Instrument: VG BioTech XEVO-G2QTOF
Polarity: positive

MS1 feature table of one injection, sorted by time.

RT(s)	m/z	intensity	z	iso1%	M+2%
224	191.142	3.1e2	-	-	-
224	171.993	4.2e2	-	-	-
224	934.262	3.6e2	-	-	-
224	757.452	3.6e2	-	-	-
225	163.040	3.4e2	-	-	-
225	209.153	3.3e2	-	-	-
225	209.158	3.8e2	-	-	-
225	757.435	3.3e2	-	-	-
225	365.135	3.0e2	-	-	-
225	758.452	3.0e2	-	-	-
226	225.164	5.3e2	-	-	-
226	207.138	4.0e2	-	-	-
226	933.286	6.1e2	-	-	-
226	933.248	5.6e2	-	-	-
226	207.134	3.1e2	-	-	-
227	137.096	4.3e2	-	-	-
227	433.153	3.7e2	-	-	-
227	141.959	2.9e2	-	-	-
227	164.071	3.3e2	-	-	-
227	186.956	4.8e2	-	-	-
228	197.116	3.4e2	-	-	-
229	112.018	3.8e2	-	-	-
229	186.959	3.4e2	-	-	-
229	934.277	2.9e2	-	-	-
229	169.975	3.9e2	-	-	-
229	202.954	3.0e2	-	-	-
229	197.118	5.5e2	-	-	-
229	154.990	3.1e2	-	-	-
230	934.261	3.4e2	-	-	-
230	186.956	5.4e2	-	-	-
231	153.129	2.9e2	-	-	-
231	171.993	3.4e2	-	-	-
231	154.160	3.2e2	-	-	-
232	224.161	3.9e2	-	-	-
232	233.119	2.9e2	-	-	-
232	365.135	5.0e2	-	-	-
232	224.166	3.0e2	-	-	-
233	181.120	2.9e2	-	-	-
233	207.139	6.7e2	-	-	-
233	648.212	5.1e2	-	-	-
233	128.951	4.4e2	-	-	-
233	182.985	3.6e2	-	-	-
233	251.126	4.2e2	-	-	-
233	123.080	5.2e2	-	-	-
233	169.979	4.8e2	-	-	-
233	648.223	4.0e2	-	-	-
233	184.986	3.0e2	-	-	-
234	169.977	5.4e2	-	-	-
234	251.129	3.0e2	-	-	-
234	158.004	3.5e2	-	-	-
234	665.088	2.9e2	-	-	-
234	301.033	6.5e2	-	-	-
234	325.059	5.0e2	-	-	-
234	130.049	3.9e2	-	-	-
234	630.139	2.9e2	-	-	-
235	302.040	3.4e2	-	-	-
235	305.056	6.1e2	-	-	-
235	614.183	4.1e2	-	-	-
235	519.018	3.4e2	-	-	-
235	519.027	3.1e2	-	-	-
235	649.120	7.0e2	-	-	-
235	450.111	5.4e2	1	23	-
235	614.172	5.3e2	-	-	-
235	630.130	3.2e2	-	-	-
236	614.163	5.3e2	1	22	-
236	467.111	6.1e2	-	-	-
236	302.039	4.5e2	-	-	-
236	163.132	6.0e2	-	-	-
236	903.505	3.3e2	-	-	-
236	112.018	3.0e2	-	-	-
237	325.064	3.7e2	-	-	-
237	593.362	4.6e2	-	-	-
237	370.246	4.3e2	-	-	-
237	110.020	5.5e2	-	-	-
237	301.032	3.4e2	-	-	-
238	325.118	6.0e2	1	18	-
238	903.497	4.1e2	-	-	-
238	594.371	6.7e2	1	30	-
238	363.145	6.3e2	-	-	-
238	809.798	4.5e2	1	67	-
238	649.212	3.0e2	-	-	-
238	145.050	3.0e2	-	-	-
238	487.169	3.1e2	-	-	-
238	810.314	4.3e2	-	-	-
238	363.141	5.0e2	-	-	-
238	163.060	4.5e2	-	-	-
238	917.470	3.4e2	-	-	-
238	163.128	3.0e2	-	-	-
239	487.164	4.6e2	-	-	-
239	594.362	4.1e2	-	-	-
239	171.996	4.0e2	-	-	-
239	811.287	3.2e2	-	-	-
239	810.303	3.3e2	-	-	-
239	757.430	4.9e2	-	-	-
239	387.200	3.1e2	-	-	-
240	594.373	4.6e2	-	-	-
240	182.984	3.7e2	-	-	-
240	809.807	3.6e2	-	-	-
240	252.092	4.4e2	-	-	-
240	594.380	3.2e2	-	-	-
